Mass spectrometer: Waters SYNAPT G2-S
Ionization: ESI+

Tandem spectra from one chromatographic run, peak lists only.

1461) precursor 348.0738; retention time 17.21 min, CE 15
119.0374 → 11
132.9062 → 8
136.0625 → 30
136.9294 → 7
139.0885 → 7
170.9268 → 6
179.0112 → 5
187.0225 → 4
204.8346 → 100
205.8349 → 5
205.8420 → 5
206.8363 → 7
218.8701 → 4
222.8430 → 13
222.8506 → 5
223.8455 → 5
233.8378 → 6
249.8351 → 9
265.8378 → 4
266.8275 → 8
266.8376 → 5
267.8502 → 6
269.1549 → 5
270.7960 → 4
272.8138 → 5
324.7376 → 6
327.8179 → 5
330.9294 → 5

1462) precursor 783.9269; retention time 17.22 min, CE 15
256.1952 → 48
301.2135 → 36
435.4385 → 40
441.9816 → 42
448.8469 → 58
454.7197 → 56
506.6558 → 38
524.2303 → 40
528.7095 → 40
534.6963 → 44
535.9828 → 78
553.9764 → 42
560.8046 → 68
564.6722 → 68
596.7092 → 38
608.6570 → 60
608.7380 → 62
611.7700 → 96
615.6088 → 54
628.7596 → 38
653.6907 → 42
654.5850 → 90
661.6215 → 44
668.7065 → 66
673.8514 → 52
697.6559 → 38
740.6833 → 100
749.4789 → 68

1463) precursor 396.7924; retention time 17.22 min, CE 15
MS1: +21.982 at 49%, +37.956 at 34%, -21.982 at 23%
117.9069 → 30
129.1035 → 39
146.1105 → 29
188.8645 → 34
194.9408 → 49
198.9605 → 40
206.8709 → 86
207.8655 → 30
243.0370 → 100
243.7806 → 56
249.8376 → 46
252.8027 → 30
260.7954 → 67
262.8663 → 34
263.8710 → 37
265.8354 → 43
265.9820 → 82
267.8452 → 32
271.7844 → 39
290.7970 → 41
300.7953 → 81
315.8553 → 30
327.7744 → 41
333.7789 → 50
341.8260 → 33
358.1592 → 67
358.8090 → 34
363.6982 → 39

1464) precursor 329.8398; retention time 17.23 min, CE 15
136.0585 → 29
140.9188 → 27
154.0860 → 15
170.9912 → 13
185.0978 → 15
187.8285 → 35
215.8477 → 17
216.9105 → 14
217.8359 → 13
217.8483 → 13
218.8779 → 13
223.8048 → 15
223.8111 → 17
231.8235 → 29
232.8329 → 20
235.8540 → 19
241.8562 → 25
241.9860 → 13
242.8341 → 17
249.7989 → 21
249.8285 → 100
249.8365 → 18
250.8328 → 17
251.8238 → 38
268.8502 → 15
289.8396 → 16
293.8325 → 28
305.8556 → 23

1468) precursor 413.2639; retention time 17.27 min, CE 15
144.8695 → 100
149.0663 → 40
177.1656 → 25
202.8357 → 31
204.8293 → 30
217.8709 → 26
245.7927 → 28
260.7731 → 64
262.7595 → 31
265.8044 → 28
265.8134 → 25
280.7822 → 33
281.8050 → 29
284.8510 → 29
301.1357 → 29
301.8242 → 28
316.8203 → 37
326.9725 → 34
327.8130 → 53
332.7949 → 30
335.7625 → 32
345.8204 → 35
346.2894 → 46
355.8078 → 75
355.8236 → 29
356.8030 → 34
358.4183 → 34
413.2626 → 46

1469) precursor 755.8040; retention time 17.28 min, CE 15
207.0283 → 35
290.9341 → 39
319.1074 → 34
322.1523 → 60
324.2582 → 45
454.7302 → 39
468.7613 → 34
532.6263 → 60
555.7205 → 35
560.2610 → 39
561.0864 → 100
575.2133 → 52
577.6279 → 65
583.7212 → 40
591.7355 → 47
621.2260 → 40
631.6075 → 52
650.6103 → 39
663.2415 → 52
665.5731 → 44
667.5334 → 81
676.7274 → 50
676.7900 → 45
691.7082 → 42
709.1797 → 35
729.0669 → 44
736.3038 → 37
738.4717 → 34

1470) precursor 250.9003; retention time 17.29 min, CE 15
132.9031 → 35
133.9108 → 100
150.9172 → 90
158.0679 → 52
182.0950 → 71
189.8467 → 47
211.9294 → 38

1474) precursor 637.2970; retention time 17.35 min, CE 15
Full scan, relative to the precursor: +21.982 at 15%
210.7561 → 100
211.0158 → 63
221.7512 → 84
278.8317 → 75
296.1648 → 47
315.0883 → 49
329.0217 → 49
329.8625 → 43
352.0637 → 49
353.8383 → 47
363.2437 → 96
376.0381 → 51
406.7570 → 43
408.8360 → 61
427.8723 → 45
430.7488 → 53
443.8563 → 53
454.7892 → 67
461.9741 → 78
479.2891 → 53
496.7681 → 57
506.7498 → 49
507.0970 → 49
509.0897 → 57
537.8593 → 51
543.7088 → 57
569.8588 → 59
593.7009 → 71

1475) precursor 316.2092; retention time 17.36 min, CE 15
119.0367 → 44
168.1982 → 100
175.8339 → 36
185.8573 → 47
189.8712 → 38
190.9389 → 33
193.8423 → 36
198.8369 → 58
200.8391 → 47
200.8762 → 36
216.8288 → 33
220.8605 → 33
225.8197 → 49
235.8523 → 36
240.8914 → 53
251.8651 → 47
253.8410 → 40
254.8412 → 44
257.8580 → 38
258.8957 → 47
263.1719 → 58
266.2969 → 33
286.7827 → 38
300.8385 → 47

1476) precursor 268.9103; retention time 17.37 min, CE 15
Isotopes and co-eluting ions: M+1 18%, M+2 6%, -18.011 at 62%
121.0746 → 94
143.0860 → 97
171.8573 → 47
184.8658 → 82
209.8716 → 44
212.8769 → 94
220.7854 → 65
220.8931 → 100

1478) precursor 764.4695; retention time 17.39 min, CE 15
226.9444 → 35
227.0432 → 26
288.1436 → 29
303.9944 → 42
433.7639 → 33
445.1570 → 39
470.7408 → 33
490.9592 → 40
537.3768 → 36
552.9406 → 26
560.2598 → 64
564.6982 → 26
565.6918 → 26
600.0010 → 31
611.5432 → 26
614.6345 → 49
617.6184 → 40
618.8073 → 28
626.5701 → 28
628.7374 → 35
633.5867 → 32
641.6965 → 51
652.2443 → 62
690.2059 → 100
691.8286 → 28
701.6154 → 39
748.6185 → 64
749.6353 → 29

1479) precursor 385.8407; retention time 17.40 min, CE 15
130.9275 → 42
136.0125 → 83
184.8684 → 45
187.9993 → 43
204.8696 → 48
211.8514 → 41
211.8577 → 61
214.9192 → 41
254.8430 → 74
262.8846 → 39
264.7957 → 64
273.9072 → 84
279.7667 → 42
279.8382 → 63
298.8164 → 83
299.1703 → 43
300.8632 → 52
301.7983 → 51
312.2885 → 100
320.8276 → 42
321.8340 → 41
322.8499 → 49
323.7651 → 48
323.8341 → 48
324.8228 → 55
326.7935 → 43
328.7873 → 72
335.8637 → 41

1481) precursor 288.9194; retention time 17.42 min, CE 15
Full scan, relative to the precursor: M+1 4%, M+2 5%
116.9914 → 23
118.1243 → 21
139.8904 → 46
156.9278 → 21
172.8645 → 65
185.0382 → 28
198.2457 → 34
201.0071 → 31
212.8716 → 83
229.8718 → 36
229.8779 → 45
234.9586 → 25
242.8609 → 25
246.1331 → 51
250.8324 → 100
250.8551 → 23
257.8664 → 32
269.9563 → 21

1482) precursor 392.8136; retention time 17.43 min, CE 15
112.8968 → 26
112.9017 → 23
126.9913 → 30
156.8879 → 79
156.8936 → 45
169.8362 → 26
206.8708 → 23
218.8792 → 25
240.8171 → 20
246.8550 → 24
256.1286 → 37
260.7870 → 56
260.7950 → 74
260.8369 → 27
262.8701 → 58
270.7815 → 71
270.8319 → 23
274.8249 → 100
287.9567 → 38
288.7834 → 23
290.7999 → 62
302.8219 → 23
309.8032 → 28
317.8066 → 23
336.9998 → 33
337.7625 → 40
358.7508 → 29
376.8170 → 48

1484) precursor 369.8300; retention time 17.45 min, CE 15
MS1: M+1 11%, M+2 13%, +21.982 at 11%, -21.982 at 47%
133.0770 → 49
136.0612 → 85
143.8616 → 42
152.8741 → 44
164.9206 → 33
178.9061 → 36
190.8507 → 71
197.8337 → 40
217.9036 → 39
227.7882 → 76
234.8434 → 39
236.0096 → 56
244.7947 → 36
245.1230 → 64
250.8310 → 33
250.9698 → 43
251.8410 → 53
261.0280 → 100
262.7997 → 39
264.7563 → 42
270.8457 → 32
277.2019 → 33
279.3214 → 82
279.7836 → 42
287.8411 → 62
309.7980 → 57
311.8399 → 40
324.8764 → 44

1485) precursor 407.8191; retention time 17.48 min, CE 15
129.1059 → 23
139.0063 → 24
153.9757 → 29
167.0412 → 22
205.8421 → 27
212.8482 → 36
227.8172 → 36
227.8277 → 59
246.8078 → 41
262.9699 → 27
264.7993 → 100
264.8070 → 53
274.7970 → 28
280.8424 → 65
281.7990 → 33
282.8080 → 47
294.8118 → 24
302.7991 → 27
322.7330 → 41
323.8333 → 33
326.8040 → 36
330.8200 → 33
337.8572 → 33
347.7956 → 23
363.8105 → 41
367.7603 → 24
371.0793 → 45
373.7964 → 28

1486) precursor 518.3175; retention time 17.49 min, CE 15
104.1030 → 29
146.9824 → 100
172.8659 → 17
185.8895 → 25
188.1186 → 16
200.9288 → 18
253.8357 → 15
298.8495 → 16
311.0808 → 39
324.8310 → 20
340.8162 → 15
364.7636 → 16
368.8182 → 23
380.7265 → 22
382.7188 → 20
385.7416 → 16
388.9078 → 18
389.8130 → 20
406.7167 → 20
413.7333 → 20
414.7650 → 22
415.7321 → 21
441.7498 → 16
443.7423 → 17
458.2352 → 20
459.2453 → 32
478.4303 → 23
500.9319 → 20

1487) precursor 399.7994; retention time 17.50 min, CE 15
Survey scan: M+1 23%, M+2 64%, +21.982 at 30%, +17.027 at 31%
181.9209 → 40
194.8776 → 35
196.8261 → 35
201.1615 → 28
206.8754 → 42
208.8250 → 35
208.9359 → 27
210.8779 → 29
218.8271 → 56
249.8450 → 47
258.8474 → 32
260.8441 → 27
266.8364 → 50
266.8792 → 33
269.9467 → 47
278.8277 → 29
295.8236 → 50
296.8671 → 56
297.2417 → 28
300.8701 → 35
308.8701 → 33
313.8461 → 28
319.2715 → 54
320.7493 → 38
322.7838 → 33
326.8007 → 88
332.8323 → 28
365.7579 → 100

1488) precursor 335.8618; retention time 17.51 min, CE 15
140.9555 → 51
144.9748 → 37
171.8577 → 65
187.8267 → 78
188.8393 → 59
188.9173 → 41
190.8423 → 41
192.0920 → 43
196.8943 → 37
202.0713 → 100
203.8508 → 37
206.8957 → 86
206.9023 → 43
217.8200 → 47
224.8323 → 61
224.8461 → 76
224.9142 → 65
233.8383 → 49
233.8578 → 41
249.8322 → 41
252.8522 → 37
252.8751 → 61
253.8767 → 69
261.8541 → 76
273.8650 → 41
275.7854 → 55
279.3391 → 49
298.7926 → 43

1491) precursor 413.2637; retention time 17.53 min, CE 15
180.8965 → 50
200.1820 → 40
206.8405 → 53
221.2387 → 51
245.7634 → 93
246.7809 → 37
249.8262 → 33
257.8243 → 60
262.7642 → 41
265.8021 → 64
267.8031 → 100
271.8155 → 43
281.8149 → 44
283.0288 → 49
284.8267 → 44
284.8516 → 60
290.7637 → 51
290.7943 → 34
304.7594 → 33
306.7747 → 56
308.8132 → 40
327.8097 → 47
328.8102 → 36
348.1973 → 44
350.6776 → 61
351.8082 → 53
354.8003 → 36
384.8154 → 66

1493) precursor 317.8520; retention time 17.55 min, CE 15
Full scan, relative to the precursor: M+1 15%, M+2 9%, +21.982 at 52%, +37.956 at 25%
133.0292 → 29
136.9316 → 47
144.8694 → 35
153.8889 → 58
162.9307 → 27
173.8386 → 64
176.9170 → 38
176.9837 → 35
185.9491 → 47
186.8816 → 29
189.8734 → 42
200.8968 → 60
204.8358 → 31
209.8316 → 45
214.8390 → 35
224.8405 → 33
229.8715 → 36
230.8328 → 35
233.1547 → 100
237.1881 → 36
237.8334 → 29
239.8041 → 27
241.0342 → 62
248.2929 → 56
257.8536 → 45
260.8299 → 42
272.8931 → 35
300.9175 → 25

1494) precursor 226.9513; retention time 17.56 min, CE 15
117.1013 → 70
139.9460 → 100
166.9307 → 70

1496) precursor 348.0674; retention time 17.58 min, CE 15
119.0350 → 7
132.0620 → 15
136.0589 → 13
136.0629 → 36
136.1614 → 12
144.8642 → 9
156.8859 → 7
162.8683 → 8
164.9164 → 10
204.8319 → 100
204.8407 → 25
205.8304 → 15
205.9790 → 18
219.8017 → 7
222.8451 → 33
223.8400 → 11
228.8978 → 8
240.8517 → 12
240.8817 → 7
248.8297 → 12
249.7712 → 8
265.8286 → 15
266.8329 → 28
266.8394 → 10
275.8253 → 11
285.8427 → 8
307.8476 → 7
327.1058 → 10

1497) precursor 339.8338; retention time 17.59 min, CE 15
101.9204 → 63
114.1230 → 38
114.9220 → 28
172.9346 → 47
178.0594 → 30
178.8913 → 26
189.8425 → 28
189.8689 → 39
190.8374 → 35
200.8949 → 30
206.8990 → 62
206.9277 → 30
224.8968 → 28
225.0257 → 30
241.2593 → 30
254.8323 → 30
264.7990 → 26
267.3042 → 29
276.8253 → 26
282.8082 → 100
284.7309 → 29
291.8107 → 63
294.8369 → 38
298.8567 → 32
309.0643 → 34
313.1930 → 32
322.9879 → 26
324.7503 → 26

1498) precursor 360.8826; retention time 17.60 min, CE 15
117.8356 → 43
128.8724 → 26
128.8899 → 32
152.0599 → 34
195.0493 → 30
199.8384 → 24
206.8214 → 41
206.9000 → 100
214.8776 → 23
221.8361 → 24
224.9084 → 26
227.9076 → 26
229.8143 → 24
229.8679 → 29
233.8543 → 34
238.8329 → 38
250.8188 → 33
257.8313 → 27
257.8612 → 38
260.8225 → 28
264.8676 → 74
274.8209 → 26
285.8258 → 35
300.8133 → 34
303.8106 → 35
304.8798 → 30
320.7958 → 49
351.6660 → 38

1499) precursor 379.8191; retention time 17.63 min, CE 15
149.0021 → 75
157.8892 → 56
173.0612 → 44
174.8918 → 68
180.0065 → 80
189.8450 → 66
195.0310 → 66
200.9718 → 46
212.8707 → 100
219.0369 → 39
228.8190 → 61
231.8168 → 78
244.7944 → 56
245.8254 → 71
245.8325 → 53
255.7932 → 46
260.8387 → 54
267.0346 → 51
283.7986 → 59
284.8046 → 59
288.8243 → 100
289.8607 → 85
292.8158 → 54
294.8155 → 63
308.8755 → 46
318.8147 → 78
341.8628 → 46
347.1685 → 85

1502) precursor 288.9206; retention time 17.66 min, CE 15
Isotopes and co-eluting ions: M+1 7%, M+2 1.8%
130.8774 → 36
146.9092 → 50
148.8814 → 82
173.8672 → 41
181.9859 → 36
200.8356 → 34
202.9006 → 52
206.1791 → 77
210.8771 → 100
211.8736 → 70
212.8737 → 61
213.8490 → 36
214.8245 → 80
217.8384 → 36
217.8631 → 48
222.1498 → 57
224.8335 → 55
229.8709 → 43
230.8800 → 64
232.8233 → 75
233.8369 → 61
252.8986 → 52
286.7828 → 86

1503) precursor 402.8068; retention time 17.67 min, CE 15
104.0152 → 37
134.0722 → 100
136.0584 → 56
173.8699 → 39
197.1764 → 68
202.8398 → 50
202.8916 → 58
213.8959 → 31
216.8622 → 29
219.1196 → 58
230.8268 → 32
251.8106 → 31
251.8273 → 31
254.8240 → 40
263.8106 → 39
264.7983 → 79
272.8444 → 29
279.9700 → 42
289.7582 → 77
295.7928 → 62
298.8002 → 44
310.8079 → 37
318.8264 → 31
320.7608 → 34
326.7939 → 48
326.8020 → 37
342.2825 → 45
363.8196 → 31

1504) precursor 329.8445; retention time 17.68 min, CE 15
112.9223 → 53
184.8450 → 37
187.8524 → 40
189.8285 → 42
201.8272 → 38
206.8218 → 44
210.8825 → 44
212.8801 → 44
214.8298 → 48
215.8303 → 51
228.8993 → 42
232.8261 → 38
233.8411 → 38
240.8441 → 48
246.8782 → 42
248.8232 → 68
249.8331 → 100
249.8410 → 51
250.8356 → 59
256.0704 → 48
258.8809 → 44
261.8524 → 82
267.8438 → 92
269.8418 → 60
273.8615 → 53
288.8617 → 53
289.8433 → 54
290.8557 → 44

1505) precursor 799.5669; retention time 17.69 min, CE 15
187.0612 → 75
307.0383 → 80
390.0330 → 53
398.2246 → 47
476.8514 → 100
482.7423 → 47
486.1983 → 53
537.7123 → 63
555.6580 → 39
572.6700 → 39
595.3563 → 98
596.9222 → 39
606.6575 → 45
611.2548 → 65
623.1271 → 49
625.3674 → 41
645.1237 → 53
648.6346 → 57
653.5002 → 86
687.6700 → 51
688.6179 → 63
694.6107 → 59
714.6779 → 47
724.1626 → 51
724.6912 → 57
754.5983 → 47
780.5638 → 41
785.3153 → 73

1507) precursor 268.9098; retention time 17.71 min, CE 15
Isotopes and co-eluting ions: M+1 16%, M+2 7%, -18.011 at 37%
110.1511 → 85
180.9425 → 56
184.0363 → 85
188.8654 → 70
192.8680 → 56
208.2527 → 100
210.0478 → 56
212.8355 → 96

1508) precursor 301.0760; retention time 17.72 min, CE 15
112.9246 → 19
128.8710 → 18
154.8893 → 43
172.8599 → 31
174.9207 → 23
178.0680 → 18
206.8329 → 22
209.8679 → 10
209.8741 → 37
209.8932 → 24
219.8238 → 16
223.8206 → 22
229.8890 → 14
229.8974 → 17
241.8713 → 14
245.8508 → 19
247.8750 → 35
249.8339 → 24
277.0900 → 100

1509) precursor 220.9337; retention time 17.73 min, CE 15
133.9146 → 72
137.4078 → 100

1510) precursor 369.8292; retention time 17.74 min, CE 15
116.9309 → 52
136.0641 → 50
162.9130 → 45
176.0662 → 68
188.9088 → 34
197.0382 → 46
206.8268 → 45
215.8303 → 43
217.9242 → 84
227.0043 → 38
234.8443 → 34
236.8517 → 46
250.8181 → 36
251.8410 → 86
264.7946 → 48
264.8043 → 64
266.9935 → 100
267.8223 → 59
273.8181 → 50
278.8207 → 45
293.2520 → 68
295.8305 → 46
300.8863 → 64
301.0599 → 59
308.8375 → 39
309.7973 → 66
310.8554 → 54
311.7949 → 62

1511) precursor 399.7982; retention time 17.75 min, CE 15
126.0400 → 35
160.9994 → 49
212.8482 → 53
213.8474 → 46
234.8628 → 78
240.8732 → 45
240.8815 → 32
241.8756 → 35
248.8567 → 39
248.8773 → 33
250.8306 → 100
261.8542 → 32
264.7554 → 31
267.0212 → 28
295.7808 → 36
297.7695 → 42
301.1013 → 28
304.7952 → 46
308.8683 → 32
312.8914 → 60
320.8754 → 44
335.7815 → 32
336.8137 → 47
338.7642 → 43
339.8366 → 36
355.8127 → 28
361.0919 → 38
372.1238 → 42

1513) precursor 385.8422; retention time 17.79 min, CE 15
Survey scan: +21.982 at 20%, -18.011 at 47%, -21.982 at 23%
105.0716 → 88
136.0559 → 62
146.8651 → 44
147.0451 → 44
150.0293 → 60
200.0063 → 48
202.9747 → 44
212.8325 → 67
222.9707 → 46
223.0927 → 48
250.8453 → 54
251.8116 → 46
254.8433 → 69
264.7924 → 79
264.7971 → 50
276.8281 → 65
277.8364 → 62
283.8024 → 77
289.8506 → 44
296.7999 → 67
307.1613 → 48
311.8444 → 100
317.8536 → 48
328.8054 → 73
334.7991 → 46
341.8745 → 58
355.2059 → 48
367.7104 → 58

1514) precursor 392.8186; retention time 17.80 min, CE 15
171.0257 → 51
174.8484 → 58
184.8920 → 80
186.9108 → 51
212.8242 → 67
224.0329 → 80
237.8755 → 83
240.8443 → 58
241.8765 → 62
246.8340 → 69
258.8253 → 69
258.8924 → 58
260.8066 → 65
261.8557 → 100
271.7787 → 56
274.8282 → 80
276.0679 → 76
282.8102 → 54
285.8126 → 51
285.8452 → 51
294.7938 → 58
307.8246 → 56
307.8560 → 80
310.8613 → 69
312.9882 → 51
335.7838 → 49
349.0328 → 83
354.7635 → 49

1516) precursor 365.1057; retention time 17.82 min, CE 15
102.8721 → 46
105.0348 → 85
106.0523 → 34
164.9266 → 35
164.9343 → 31
171.8588 → 32
189.8667 → 37
196.9587 → 32
204.8327 → 29
211.8525 → 62
222.8447 → 100
240.8610 → 29
243.1092 → 54
257.8068 → 44
257.8383 → 32
258.8501 → 31
261.8493 → 32
267.7583 → 41
267.8155 → 29
273.8588 → 29
277.7888 → 32
299.8749 → 32
300.8407 → 44
301.8090 → 48
305.8302 → 32
319.8655 → 35
324.8469 → 74
329.1566 → 38

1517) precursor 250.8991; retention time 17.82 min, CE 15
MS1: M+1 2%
127.8663 → 36
132.9046 → 100
149.9079 → 78
153.0329 → 57
169.0893 → 52
178.0255 → 36

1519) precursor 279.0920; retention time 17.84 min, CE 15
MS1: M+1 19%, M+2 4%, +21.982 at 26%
100.9356 → 4
106.0670 → 3
112.9232 → 3
122.9964 → 7
131.8792 → 5
140.9169 → 4
147.0371 → 4
152.0630 → 3
154.0775 → 3
157.8975 → 11
161.8919 → 3
170.0300 → 5
171.0318 → 10
171.0386 → 6
172.8634 → 6
173.0506 → 40
174.8793 → 5
174.8916 → 5
183.0385 → 5
186.8831 → 5
199.0270 → 6
201.0442 → 100
201.0498 → 44
202.0462 → 14
202.0517 → 7
204.8327 → 5
222.8469 → 5
279.0914 → 69

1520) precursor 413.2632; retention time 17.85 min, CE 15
114.0400 → 41
156.8639 → 51
185.9362 → 65
204.8308 → 51
206.8465 → 56
217.8483 → 49
221.0922 → 59
221.8568 → 56
222.8395 → 90
229.2716 → 70
243.0246 → 43
244.8887 → 73
265.8123 → 44
267.8114 → 100
277.1169 → 59
279.8728 → 94
282.8137 → 46
285.8088 → 49
304.7636 → 67
321.7736 → 51
326.9755 → 59
331.8187 → 41
338.7633 → 48
355.7988 → 40
355.8084 → 51
373.8257 → 57
378.7811 → 68
413.2629 → 52

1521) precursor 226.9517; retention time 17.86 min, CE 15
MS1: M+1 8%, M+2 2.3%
128.9073 → 100
130.9001 → 95

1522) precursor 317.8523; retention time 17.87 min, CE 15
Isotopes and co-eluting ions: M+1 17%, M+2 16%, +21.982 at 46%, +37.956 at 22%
116.9330 → 52
128.8965 → 31
136.0040 → 44
147.1167 → 54
153.8684 → 40
167.9542 → 35
172.8631 → 38
195.8848 → 100
197.1115 → 31
211.0648 → 29
216.8314 → 35
226.9528 → 88
232.8440 → 25
232.8507 → 38
234.8340 → 42
264.8475 → 31
279.2169 → 38
284.0514 → 35
287.7834 → 29
290.8588 → 60
293.1602 → 73
302.7821 → 52

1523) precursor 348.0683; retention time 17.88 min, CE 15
132.9081 → 8
133.8977 → 11
136.0609 → 100
137.0673 → 24
151.9242 → 11
194.8783 → 11
202.8762 → 10
204.8300 → 20
204.8365 → 78
205.8317 → 15
206.8305 → 19
211.8196 → 10
222.8382 → 17
222.8456 → 22
227.8674 → 10
247.8547 → 13
250.8279 → 10
251.0994 → 19
254.8293 → 17
261.8047 → 15
261.8228 → 9
264.8089 → 9
264.8409 → 15
266.8302 → 15
266.8361 → 28
289.8331 → 8
294.8804 → 8
309.7935 → 8

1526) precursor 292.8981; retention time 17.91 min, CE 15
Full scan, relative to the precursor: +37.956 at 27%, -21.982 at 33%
105.0041 → 48
134.8997 → 30
169.8681 → 69
171.9048 → 29
172.1169 → 41
172.8688 → 89
180.8970 → 89
183.8634 → 35
186.0273 → 30
199.0314 → 26
204.8296 → 33
206.8536 → 26
206.8999 → 54
209.8695 → 26
210.8807 → 91
217.8849 → 28
227.1815 → 41
232.8262 → 98
234.8321 → 30
235.8289 → 44
237.0791 → 59
237.8320 → 100
253.0497 → 56
255.8785 → 65

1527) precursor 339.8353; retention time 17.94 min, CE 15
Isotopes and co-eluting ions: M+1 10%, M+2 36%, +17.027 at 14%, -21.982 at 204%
119.0868 → 64
123.0135 → 42
126.0566 → 44
131.9074 → 46
151.0393 → 42
154.0634 → 74
155.9778 → 46
156.8886 → 84
162.9117 → 60
171.0717 → 46
175.0063 → 66
175.8904 → 74
192.8323 → 40
204.8307 → 34
225.0467 → 100
227.8751 → 82
234.7610 → 34
235.8365 → 34
238.8707 → 74
247.8240 → 38
253.8979 → 38
255.0809 → 38
263.0974 → 42
264.8010 → 64
278.7910 → 54
281.0587 → 42
296.9166 → 52
297.8695 → 58

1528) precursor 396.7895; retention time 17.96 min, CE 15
180.8703 → 25
188.8572 → 27
202.8402 → 45
204.8069 → 23
235.8669 → 33
246.8080 → 41
249.8374 → 31
250.8098 → 24
254.8243 → 24
260.7927 → 100
266.8827 → 26
267.8406 → 36
268.8573 → 24
269.8508 → 32
272.9093 → 29
278.8025 → 22
284.8858 → 27
311.8330 → 30
315.8624 → 48
321.8086 → 25
327.7772 → 26
335.8135 → 24
336.7956 → 22
339.8258 → 48
343.7966 → 46
351.8138 → 27
381.0729 → 33
387.6761 → 44

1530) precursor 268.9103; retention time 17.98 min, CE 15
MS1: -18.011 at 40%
133.8976 → 69
140.8726 → 60
150.9564 → 45
162.9297 → 100
189.8692 → 33
198.9535 → 69
205.8631 → 71
210.8823 → 69
212.8706 → 48
235.8674 → 50
242.0872 → 47
251.7427 → 36

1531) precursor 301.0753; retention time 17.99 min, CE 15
120.9833 → 89
127.8647 → 34
127.8870 → 50
128.8705 → 100
147.0774 → 38
172.8652 → 36
172.9923 → 34
174.8729 → 46
187.0266 → 75
197.1664 → 41
210.8378 → 41
210.8779 → 36
212.8674 → 46
214.8377 → 36
222.8393 → 25
223.8217 → 29
230.8793 → 43
233.8403 → 66
242.8529 → 32
248.2580 → 29
249.8323 → 43
266.0237 → 27

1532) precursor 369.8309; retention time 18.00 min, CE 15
128.8745 → 38
136.0610 → 94
179.0582 → 43
189.8291 → 38
192.9427 → 49
204.8338 → 100
214.8618 → 42
218.8559 → 64
225.8903 → 77
230.8571 → 53
246.8325 → 40
248.8257 → 40
249.8888 → 40
258.8499 → 51
265.7986 → 81
265.8343 → 40
265.8484 → 79
277.8722 → 51
282.7870 → 45
283.8361 → 51
285.8550 → 42
295.3498 → 70
300.8001 → 94
311.7289 → 62
311.8330 → 91
324.3170 → 40
333.7914 → 66
336.6725 → 53

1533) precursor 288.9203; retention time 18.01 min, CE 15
127.8647 → 61
128.8660 → 52
144.8642 → 68
172.8688 → 86
179.1571 → 100
193.8728 → 90
195.8652 → 55
196.8694 → 83
206.8992 → 65
210.8699 → 68
210.8754 → 32
211.8768 → 61
212.8686 → 59
213.8794 → 59
218.8526 → 66
230.8601 → 90
232.8327 → 55
237.1640 → 55
241.7643 → 48
255.0891 → 55
